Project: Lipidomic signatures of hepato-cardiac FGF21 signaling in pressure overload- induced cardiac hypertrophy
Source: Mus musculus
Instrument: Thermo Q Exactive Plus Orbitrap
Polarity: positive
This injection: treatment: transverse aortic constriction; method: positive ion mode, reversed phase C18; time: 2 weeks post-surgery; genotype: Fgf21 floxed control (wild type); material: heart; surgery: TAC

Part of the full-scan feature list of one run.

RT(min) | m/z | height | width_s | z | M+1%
0.11 | 513.8429 | 2.8e5 | 3 | - | -
0.55 | 302.1954 | 1.3e6 | 6 | - | -
0.55 | 162.1287 | 6.6e5 | 6 | - | -
0.55 | 242.1745 | 6.2e5 | 6 | - | -
0.55 | 372.2221 | 5.5e5 | 10 | - | -
0.55 | 328.1959 | 4.2e5 | 6 | - | -
0.55 | 158.1538 | 3.8e5 | 6 | - | -
0.55 | 164.1068 | 3.4e5 | 6 | - | -
0.55 | 284.2060 | 3.3e5 | 6 | - | -
0.55 | 155.1176 | 2.8e5 | 7 | - | -
0.55 | 176.1279 | 2.8e5 | 8 | - | -
0.55 | 258.1694 | 2.7e5 | 6 | - | -
0.55 | 204.1390 | 1.0e5 | 9 | - | -
0.58 | 239.1285 | 6.9e5 | 8 | - | -
0.58 | 330.2268 | 5.5e5 | 8 | - | -
0.58 | 151.0962 | 4.2e5 | 6 | - | -
0.58 | 230.1746 | 4.1e5 | 6 | - | -
0.58 | 344.2424 | 3.6e5 | 10 | - | -
0.58 | 212.1641 | 3.5e5 | 8 | - | -
0.58 | 184.1694 | 3.3e5 | 6 | - | -
0.58 | 286.2005 | 2.8e5 | 8 | - | -
0.58 | 284.1698 | 2.7e5 | 10 | - | -
0.58 | 274.2006 | 2.5e5 | 6 | - | -
0.58 | 298.1855 | 2.5e5 | 12 | - | -
0.58 | 246.1694 | 2.4e5 | 6 | - | -
0.58 | 284.1849 | 2.2e5 | 8 | - | -
0.58 | 208.1805 | 2.2e5 | 8 | - | -
0.58 | 183.1014 | 1.9e5 | 12 | - | -
0.58 | 157.1697 | 1.7e5 | 7 | - | -
0.58 | 170.1172 | 1.6e5 | 6 | - | -
0.58 | 198.1486 | 1.3e5 | 10 | - | -
0.58 | 165.0908 | 1.1e5 | 8 | - | -
0.58 | 328.2113 | 1.1e5 | 9 | - | -
0.61 | 189.0969 | 1.7e6 | 8 | 1 | 13
0.61 | 284.0460 | 1.6e6 | 8 | 1 | 24
0.61 | 376.2678 | 1.5e6 | 10 | - | -
0.61 | 171.0668 | 1.4e6 | 8 | 1 | 11
0.61 | 174.1598 | 1.2e6 | 6 | - | -
0.61 | 152.0358 | 1.2e6 | 8 | - | -
0.61 | 314.2318 | 1.1e6 | 6 | - | -
0.61 | 265.0151 | 8.9e5 | 8 | 1 | 19
0.61 | 288.2162 | 8.5e5 | 8 | - | -
0.61 | 188.0766 | 8.1e5 | 8 | - | -
0.61 | 169.0457 | 6.6e5 | 8 | - | -
0.61 | 286.2370 | 6.0e5 | 10 | - | -
0.61 | 358.2580 | 5.8e5 | 10 | - | -
0.61 | 303.0769 | 5.8e5 | 8 | - | -
0.61 | 156.1494 | 5.3e5 | 12 | - | -
0.61 | 567.3634 | 4.9e5 | 15 | - | -
0.61 | 180.1380 | 4.3e5 | 10 | - | -
0.61 | 223.9886 | 3.4e5 | 12 | - | -
0.61 | 226.1797 | 3.2e5 | 10 | - | -
0.61 | 261.0301 | 2.9e5 | 8 | - | -
0.61 | 302.2319 | 2.7e5 | 10 | - | -
0.61 | 155.0299 | 2.6e5 | 8 | - | -
0.61 | 211.0924 | 2.6e5 | 8 | - | -
0.61 | 159.0864 | 2.4e5 | 6 | - | -
0.61 | 222.1485 | 2.4e5 | 10 | - | -
0.61 | 157.0582 | 2.3e5 | 8 | - | -
0.61 | 182.1902 | 2.3e5 | 10 | - | -
0.61 | 230.1233 | 2.3e5 | 8 | - | -
0.61 | 183.0977 | 2.1e5 | 8 | - | -
0.61 | 328.2476 | 2.1e5 | 8 | - | -
0.61 | 202.1286 | 2.0e5 | 8 | - | -
0.61 | 332.2425 | 2.0e5 | 16 | - | -
0.61 | 356.2424 | 1.9e5 | 10 | - | -
0.61 | 207.1074 | 1.6e5 | 8 | - | -
0.61 | 300.2161 | 1.6e5 | 12 | - | -
0.61 | 200.1129 | 1.6e5 | 8 | - | -
0.61 | 167.1065 | 1.6e5 | 14 | - | -
0.61 | 211.1326 | 1.5e5 | 10 | - | -
0.61 | 244.1902 | 1.4e5 | 8 | - | -
0.61 | 155.1064 | 1.3e5 | 9 | - | -
0.61 | 169.0858 | 1.2e5 | 30 | - | -
0.61 | 213.1482 | 1.1e5 | 9 | - | -
0.61 | 253.1430 | 1.1e5 | 15 | - | -
0.61 | 181.1221 | 9.9e4 | 10 | - | -
0.65 | 442.3363 | 1.5e6 | 8 | - | -
0.65 | 241.9991 | 5.8e5 | 10 | - | -
0.65 | 540.3623 | 5.0e5 | 8 | - | -
0.65 | 809.5391 | 2.9e5 | 8 | - | -
0.65 | 195.1377 | 1.9e5 | 14 | - | -
0.65 | 223.1690 | 1.5e5 | 10 | - | -
0.65 | 423.9544 | 1.5e5 | 8 | - | -
0.65 | 370.2583 | 1.4e5 | 19 | - | -
0.65 | 372.2738 | 1.4e5 | 17 | - | -
0.65 | 237.1481 | 1.2e5 | 14 | - | -
0.65 | 166.1225 | 1.1e5 | 18 | - | -
0.65 | 261.1091 | 9.5e4 | 10 | - | -
0.65 | 442.9851 | 9.2e4 | 10 | - | -
0.65 | 235.1685 | 9.0e4 | 32 | - | -
0.68 | 316.2476 | 1.6e6 | 6 | - | -
0.68 | 228.1954 | 1.3e6 | 6 | - | -
0.68 | 342.2633 | 1.2e6 | 6 | - | -
0.68 | 360.2738 | 3.9e5 | 8 | - | -
0.68 | 384.2739 | 2.7e5 | 10 | - | -
0.68 | 329.0047 | 2.3e5 | 10 | - | -
0.68 | 330.2633 | 2.2e5 | 16 | - | -
0.68 | 237.1845 | 2.0e5 | 6 | - | -
0.68 | 362.3045 | 1.9e5 | 14 | - | -
0.68 | 255.1586 | 1.6e5 | 14 | - | -
0.68 | 253.1794 | 1.3e5 | 10 | - | -
0.68 | 304.2112 | 1.3e5 | 15 | - | -
0.68 | 328.2841 | 9.8e4 | 10 | - | -
0.68 | 314.2682 | 9.6e4 | 17 | - | -
0.68 | 378.2997 | 8.0e4 | 12 | - | -
0.68 | 374.2894 | 7.9e4 | 21 | - | -
0.72 | 414.3208 | 9.2e5 | 6 | - | -
0.72 | 495.3423 | 7.6e5 | 10 | - | -
0.72 | 362.2683 | 6.5e5 | 8 | - | -
0.72 | 616.4628 | 5.9e5 | 8 | - | -
0.72 | 386.2897 | 5.3e5 | 8 | - | -
0.72 | 314.1955 | 2.4e5 | 8 | - | -
0.72 | 386.2532 | 1.8e5 | 16 | - | -
0.75 | 483.6459 | 1.7e6 | 6 | - | -
0.75 | 412.3050 | 5.7e5 | 10 | - | -
0.75 | 368.2998 | 5.5e5 | 12 | - | -
0.75 | 382.2947 | 4.5e5 | 10 | - | -
0.75 | 674.5045 | 2.9e5 | 6 | - | -
0.75 | 356.2788 | 2.8e5 | 8 | - | -
0.75 | 634.7556 | 2.7e5 | 6 | - | -
0.75 | 209.1533 | 2.4e5 | 18 | - | -
0.75 | 424.9556 | 1.2e5 | 8 | - | -
0.75 | 476.3194 | 1.1e5 | 10 | - | -
0.75 | 412.3261 | 1.0e5 | 12 | - | -
0.75 | 446.3106 | 8.8e4 | 35 | - | -
0.75 | 362.2895 | 8.4e4 | 13 | - | -
0.78 | 348.3253 | 1.0e6 | 8 | 1 | 22
0.78 | 288.2891 | 9.1e5 | 8 | - | -
0.78 | 388.3050 | 7.3e5 | 6 | - | -
0.78 | 394.2945 | 5.3e5 | 10 | - | -
0.78 | 474.2873 | 3.9e5 | 10 | - | -
0.78 | 438.3209 | 2.3e5 | 12 | - | -
0.78 | 316.2840 | 1.7e5 | 8 | - | -
0.78 | 269.2106 | 9.4e4 | 26 | - | -
0.82 | 452.3215 | 1.9e6 | 6 | - | -
0.82 | 358.2946 | 4.5e5 | 10 | - | -
0.82 | 244.2631 | 3.4e5 | 8 | - | -
0.82 | 454.3886 | 3.2e5 | 9 | - | -
0.82 | 420.3105 | 2.7e5 | 6 | - | -
0.82 | 400.2688 | 2.6e5 | 13 | - | -
0.82 | 295.2262 | 1.3e5 | 12 | - | -
0.85 | 230.2475 | 1.3e6 | 6 | - | -
0.85 | 408.3467 | 1.2e6 | 6 | - | -
0.85 | 542.3241 | 1.0e6 | 6 | - | -
0.85 | 163.0752 | 8.2e5 | 8 | - | -
0.85 | 321.2419 | 7.5e5 | 8 | - | -
0.85 | 388.2113 | 6.5e5 | 8 | - | -
0.85 | 484.3841 | 3.7e5 | 8 | - | -
0.85 | 402.2270 | 2.6e5 | 11 | - | -
0.85 | 319.2263 | 2.6e5 | 8 | - | -
0.85 | 343.1534 | 2.5e5 | 8 | - | -
0.85 | 366.2997 | 2.1e5 | 8 | - | -
0.85 | 256.2630 | 1.5e5 | 12 | - | -
0.85 | 272.2578 | 1.4e5 | 10 | - | -
0.85 | 294.2422 | 1.3e5 | 16 | - | -
0.85 | 406.3311 | 1.2e5 | 9 | - | -
0.85 | 380.3153 | 1.1e5 | 10 | - | -
0.85 | 277.2157 | 7.0e4 | 17 | - | -
0.89 | 446.3259 | 1.4e6 | 5 | - | -
0.89 | 578.0387 | 1.2e6 | 5 | 3 | 99
0.89 | 866.5551 | 7.6e5 | 5 | 2 | 93
0.89 | 433.7809 | 3.7e5 | 5 | - | -
0.89 | 574.3709 | 3.2e5 | 11 | - | -
0.89 | 542.4259 | 2.6e5 | 13 | - | -
0.89 | 291.2314 | 1.9e5 | 7 | - | -
0.89 | 288.2527 | 1.8e5 | 17 | - | -
0.89 | 704.5151 | 1.5e5 | 9 | - | -
0.89 | 748.5412 | 1.2e5 | 17 | - | -
0.89 | 318.3149 | 8.7e4 | 20 | - | -
0.89 | 402.3208 | 8.3e4 | 17 | - | -
0.89 | 449.3261 | 7.9e4 | 11 | - | -
0.92 | 518.3239 | 8.4e5 | 9 | 1 | 29
0.92 | 296.2578 | 5.7e5 | 9 | - | -
0.92 | 436.3052 | 4.0e5 | 7 | - | -
0.92 | 343.3311 | 2.9e5 | 18 | - | -
0.92 | 384.3100 | 2.6e5 | 13 | - | -
0.92 | 383.3624 | 2.4e5 | 7 | - | -
0.92 | 660.4887 | 1.6e5 | 9 | - | -
0.92 | 327.2526 | 1.2e5 | 9 | - | -
0.92 | 356.3626 | 9.9e4 | 11 | - | -
0.92 | 214.2276 | 9.3e4 | 276 | - | -
0.94 | 374.3408 | 1.4e6 | 7 | - | -
0.94 | 510.2823 | 1.0e6 | 9 | 1 | 25
0.94 | 399.2498 | 6.5e5 | 7 | - | -
0.94 | 280.2629 | 6.2e5 | 9 | - | -
0.94 | 468.3078 | 6.1e5 | 7 | - | -
0.94 | 300.3254 | 5.0e5 | 5 | - | -
0.94 | 590.3209 | 5.0e5 | 5 | - | -
0.94 | 298.2734 | 4.2e5 | 9 | - | -
0.94 | 486.3548 | 4.1e5 | 7 | - | -
0.94 | 376.3565 | 3.2e5 | 9 | - | -
0.94 | 572.4357 | 2.9e5 | 9 | - | -
0.94 | 528.4099 | 2.7e5 | 9 | - | -
0.94 | 390.3207 | 2.3e5 | 16 | - | -
0.94 | 500.3705 | 2.2e5 | 7 | - | -
0.94 | 341.3153 | 2.2e5 | 7 | - | -
0.94 | 328.2995 | 2.1e5 | 7 | - | -
0.94 | 600.4671 | 1.7e5 | 15 | - | -
0.94 | 456.3940 | 1.5e5 | 13 | - | -
0.94 | 404.3363 | 9.2e4 | 15 | - | -
0.94 | 420.2952 | 8.6e4 | 33 | - | -
0.94 | 186.1964 | 7.3e4 | 148 | - | -
0.94 | 286.2734 | 7.2e4 | 13 | - | -
0.97 | 205.0856 | 7.8e5 | 7 | - | -
0.97 | 440.3574 | 5.1e5 | 7 | - | -
0.97 | 364.3200 | 2.6e5 | 7 | - | -
0.97 | 586.4517 | 1.5e5 | 13 | - | -
0.97 | 466.3520 | 1.4e5 | 7 | - | -
0.97 | 289.2155 | 1.2e5 | 17 | - | -
0.97 | 408.3940 | 1.1e5 | 11 | - | -
0.97 | 410.3257 | 8.6e4 | 13 | - | -
0.97 | 342.2265 | 7.2e4 | 16 | - | -
1.00 | 418.3520 | 9.6e5 | 10 | 1 | 26
1.00 | 400.3048 | 8.9e5 | 11 | - | -
1.00 | 355.2833 | 8.5e5 | 8 | - | -
1.00 | 314.3046 | 5.4e5 | 8 | - | -
1.00 | 396.3312 | 4.5e5 | 8 | - | -
1.00 | 428.3361 | 3.8e5 | 8 | - | -
1.00 | 432.3675 | 3.8e5 | 13 | 1 | 27
1.00 | 242.2836 | 3.8e5 | 8 | - | -
1.00 | 417.3317 | 3.3e5 | 6 | - | -
1.00 | 373.2940 | 2.3e5 | 10 | - | -
1.00 | 431.3471 | 1.5e5 | 9 | - | -
1.00 | 460.3989 | 7.7e4 | 9 | - | -
1.04 | 542.3209 | 1.6e6 | 8 | 1 | 34
1.04 | 722.5038 | 1.2e6 | 8 | - | -
1.04 | 588.3138 | 5.2e5 | 7 | 1 | 35
1.04 | 352.3047 | 2.0e5 | 9 | - | -
1.04 | 498.3996 | 1.6e5 | 6 | - | -
1.04 | 339.2881 | 1.4e5 | 9 | - | -
1.04 | 482.4198 | 1.0e5 | 14 | - | -
1.04 | 151.0963 | 7.7e4 | 20 | - | -
1.07 | 482.3235 | 1.8e6 | 7 | 1 | 20
1.07 | 386.3257 | 1.4e6 | 9 | 1 | 20
1.07 | 474.3571 | 1.3e6 | 5 | 1 | 31
1.07 | 340.3199 | 8.0e5 | 5 | - | -
1.07 | 672.4317 | 3.8e5 | 9 | 3 | 104
1.07 | 528.3067 | 3.6e5 | 5 | - | -
1.07 | 504.8262 | 2.0e5 | 9 | - | -
1.07 | 448.2896 | 2.0e5 | 11 | - | -
1.07 | 195.1225 | 1.9e5 | 12 | - | -
1.07 | 1008.1435 | 1.9e5 | 5 | 2 | 90
1.07 | 556.4414 | 1.8e5 | 9 | - | -
1.07 | 372.3462 | 1.7e5 | 9 | - | -
1.07 | 604.2916 | 1.6e5 | 7 | - | -
1.07 | 504.5752 | 1.6e5 | 9 | - | -
1.07 | 454.3730 | 1.2e5 | 8 | - | -
1.07 | 370.3309 | 9.5e4 | 16 | - | -
1.07 | 186.0437 | 7.8e4 | 67 | - | -
1.11 | 303.2313 | 1.1e6 | 7 | - | -
1.11 | 390.3360 | 5.9e5 | 7 | - | -
1.11 | 258.2787 | 5.4e5 | 8 | - | -
1.11 | 780.5100 | 5.1e5 | 5 | - | -
1.11 | 512.4158 | 2.8e5 | 10 | - | -
1.11 | 404.3517 | 2.3e5 | 10 | - | -
1.11 | 348.2896 | 1.6e5 | 10 | - | -
1.11 | 384.3465 | 9.0e4 | 25 | - | -
1.12 | 736.4840 | 1.0e6 | 6 | 1 | 37
1.12 | 468.3889 | 6.0e5 | 6 | - | -
1.12 | 530.4047 | 4.9e5 | 6 | - | -
1.12 | 574.4310 | 2.4e5 | 6 | - | -
1.12 | 318.2997 | 1.9e5 | 6 | - | -
1.12 | 225.2209 | 1.2e5 | 9 | - | -
1.12 | 737.5670 | 8.8e4 | 8 | - | -
1.12 | 388.3415 | 7.6e4 | 6 | - | -
1.15 | 692.4580 | 1.7e6 | 6 | 1 | 38
1.15 | 305.2469 | 9.5e5 | 9 | 1 | 23
1.15 | 392.3518 | 5.1e5 | 6 | - | -
1.15 | 508.3392 | 4.9e5 | 7 | 1 | 24
1.15 | 531.3203 | 3.2e5 | 10 | - | -
1.15 | 350.3048 | 2.7e5 | 8 | - | -
1.15 | 618.4210 | 1.9e5 | 6 | - | -
1.15 | 287.2363 | 1.3e5 | 12 | - | -
1.15 | 496.4198 | 1.0e5 | 8 | - | -
1.15 | 430.3520 | 8.0e4 | 19 | - | -
1.17 | 450.3574 | 1.2e6 | 9 | 1 | 25
1.17 | 282.2786 | 1.0e6 | 7 | - | -
1.17 | 486.3790 | 9.1e5 | 5 | - | -
1.17 | 412.3416 | 5.8e5 | 9 | 1 | 23
1.17 | 326.3777 | 4.9e5 | 5 | - | -
1.17 | 574.3943 | 4.3e5 | 7 | - | -
1.17 | 500.3935 | 2.8e5 | 7 | - | -
1.17 | 406.3676 | 2.5e5 | 6 | - | -
1.17 | 384.3941 | 2.2e5 | 24 | 1 | 28
1.17 | 167.0128 | 1.2e5 | 125 | - | -
1.20 | 414.3209 | 1.6e6 | 7 | - | -
1.20 | 530.3678 | 5.2e5 | 7 | - | -
1.20 | 397.2943 | 2.9e5 | 7 | - | -
1.20 | 484.3991 | 2.9e5 | 7 | - | -
1.20 | 456.3679 | 2.7e5 | 11 | - | -
1.20 | 632.4359 | 1.5e5 | 11 | - | -
1.20 | 227.1273 | 1.2e5 | 11 | - | -
1.20 | 171.1378 | 8.0e4 | 25 | - | -
1.23 | 370.2944 | 1.1e6 | 6 | - | -
1.23 | 644.4934 | 7.6e5 | 10 | - | -
1.23 | 284.3304 | 5.6e5 | 8 | - | -
1.23 | 330.3359 | 3.0e5 | 10 | - | -
1.23 | 572.3702 | 2.1e5 | 8 | - | -
1.23 | 588.4116 | 1.7e5 | 6 | - | -
1.23 | 790.5877 | 1.1e5 | 10 | - | -
1.26 | 554.3916 | 1.6e6 | 10 | - | -
1.26 | 586.4088 | 1.5e6 | 6 | - | -
1.26 | 556.4405 | 1.1e6 | 6 | - | -
1.26 | 478.3282 | 1.1e6 | 8 | - | -
1.26 | 543.3417 | 1.0e6 | 8 | - | -
1.26 | 572.3930 | 1.0e6 | 8 | - | -
1.26 | 184.0729 | 1.0e6 | 8 | - | -
1.26 | 600.4665 | 9.3e5 | 6 | - | -
1.26 | 534.2940 | 9.1e5 | 8 | - | -
1.26 | 580.3597 | 7.4e5 | 10 | 1 | 35
1.26 | 564.3131 | 6.5e5 | 8 | 1 | 25
1.26 | 580.2908 | 3.8e5 | 10 | - | -
1.26 | 599.2609 | 2.9e5 | 8 | - | -
1.26 | 184.0708 | 2.7e5 | 10 | - | -
1.26 | 442.3149 | 2.3e5 | 10 | - | -
1.26 | 594.3760 | 2.3e5 | 8 | - | -
1.26 | 702.5350 | 1.9e5 | 10 | - | -
1.26 | 598.2643 | 1.5e5 | 10 | - | -
1.26 | 516.3319 | 1.5e5 | 10 | - | -
1.26 | 516.3883 | 1.4e5 | 11 | - | -
1.26 | 252.1590 | 8.2e4 | 59 | - | -
1.26 | 299.2573 | 8.2e4 | 24 | - | -
1.26 | 328.3204 | 7.7e4 | 11 | - | -
1.30 | 516.3519 | 1.9e6 | 8 | 1 | 29
1.30 | 512.4143 | 1.8e6 | 6 | - | -
1.30 | 302.3045 | 6.0e5 | 8 | - | -
1.30 | 616.3833 | 3.2e5 | 6 | 3 | 76
1.30 | 544.3836 | 2.4e5 | 8 | - | -
1.30 | 658.5095 | 2.1e5 | 16 | - | -
1.30 | 476.3730 | 2.0e5 | 7 | - | -
1.33 | 468.3889 | 1.5e6 | 5 | - | -
1.33 | 544.3366 | 1.3e6 | 7 | 1 | 27
1.33 | 372.3466 | 1.1e6 | 6 | - | -
1.33 | 548.3706 | 6.9e5 | 11 | 1 | 31
1.33 | 652.4176 | 4.6e5 | 7 | - | -
1.33 | 614.4832 | 2.3e5 | 17 | 1 | 43
1.33 | 560.3103 | 1.9e5 | 9 | - | -
1.33 | 398.2898 | 1.6e5 | 6 | - | -
1.33 | 575.6204 | 1.4e5 | 6 | - | -
1.33 | 514.3740 | 7.4e4 | 13 | - | -
1.36 | 342.3360 | 1.9e6 | 4 | - | -
1.36 | 444.3677 | 8.7e5 | 6 | 1 | 24
1.36 | 472.3263 | 7.5e5 | 8 | - | -
1.36 | 273.2280 | 4.1e5 | 60 | 1 | 17
1.36 | 500.3567 | 2.3e5 | 6 | - | -
1.36 | 766.8245 | 1.3e5 | 6 | - | -
1.36 | 767.4925 | 9.1e4 | 11 | - | -
1.37 | 167.1542 | 1.6e6 | 221 | - | -
1.37 | 424.3636 | 1.2e6 | 6 | 1 | 25
1.37 | 336.3253 | 8.3e5 | 6 | - | -
1.37 | 608.3922 | 7.4e5 | 6 | - | -
1.37 | 540.3655 | 5.9e5 | 6 | - | -
1.37 | 399.3943 | 4.0e5 | 6 | - | -
1.37 | 570.4571 | 2.7e5 | 10 | 1 | 30
1.37 | 452.3937 | 2.6e5 | 8 | - | -
1.37 | 270.3150 | 2.6e5 | 6 | - | -
1.37 | 466.4096 | 8.6e4 | 6 | - | -
1.40 | 352.3206 | 1.2e6 | 6 | 1 | 21
1.40 | 480.3082 | 1.2e6 | 7 | 1 | 26
1.40 | 439.4251 | 5.6e5 | 6 | 1 | 29
1.40 | 380.3364 | 5.3e5 | 6 | - | -
1.40 | 526.4306 | 3.0e5 | 11 | 1 | 23
1.40 | 410.3736 | 2.7e5 | 6 | - | -
1.40 | 408.3678 | 2.7e5 | 6 | - | -
1.40 | 470.3836 | 2.5e5 | 7 | 1 | 23
1.40 | 453.4408 | 2.4e5 | 6 | - | -
1.40 | 397.3783 | 2.3e5 | 6 | - | -
1.40 | 398.3627 | 1.9e5 | 10 | - | -
1.40 | 411.3939 | 1.5e5 | 5 | - | -
1.40 | 396.3579 | 1.2e5 | 6 | - | -
1.40 | 428.2997 | 1.1e5 | 6 | - | -
1.40 | 422.3840 | 1.1e5 | 15 | - | -
1.44 | 637.3052 | 1.9e6 | 4 | 1 | 37
1.44 | 738.4255 | 1.6e6 | 4 | 1 | 43
1.44 | 696.3784 | 1.4e6 | 4 | 1 | 36
1.44 | 480.3444 | 9.4e5 | 7 | 1 | 26
1.44 | 564.3659 | 7.0e5 | 6 | 1 | 31
1.44 | 681.3425 | 4.1e5 | 4 | - | -
1.44 | 695.3580 | 3.1e5 | 5 | - | -
1.44 | 710.3940 | 2.6e5 | 5 | - | -
1.44 | 752.4048 | 1.4e5 | 5 | - | -
1.46 | 482.4048 | 2.5e5 | 10 | 1 | 29
1.46 | 286.3101 | 2.1e5 | 15 | - | -
1.46 | 336.3101 | 1.6e5 | 5 | - | -
1.46 | 364.3406 | 1.3e5 | 7 | - | -
1.46 | 378.3572 | 7.2e4 | 18 | - | -
1.47 | 464.3731 | 1.3e5 | 4 | - | -
1.47 | 379.2836 | 1.0e5 | 5 | - | -
1.49 | 482.3605 | 1.6e6 | 6 | 1 | 26
1.49 | 522.3381 | 1.7e5 | 4 | - | -
1.49 | 746.5048 | 1.1e5 | 5 | - | -
1.49 | 275.2577 | 8.7e4 | 4 | - | -
1.50 | 412.3784 | 7.8e5 | 4 | 1 | 30
1.50 | 532.3377 | 1.6e5 | 5 | 1 | 32
1.50 | 420.3317 | 1.2e5 | 4 | - | -
1.50 | 506.3609 | 9.1e4 | 6 | - | -
1.51 | 438.2979 | 1.3e6 | 5 | 1 | 24
1.51 | 414.3576 | 1.1e6 | 7 | 1 | 25
1.51 | 486.3944 | 1.4e5 | 4 | - | -
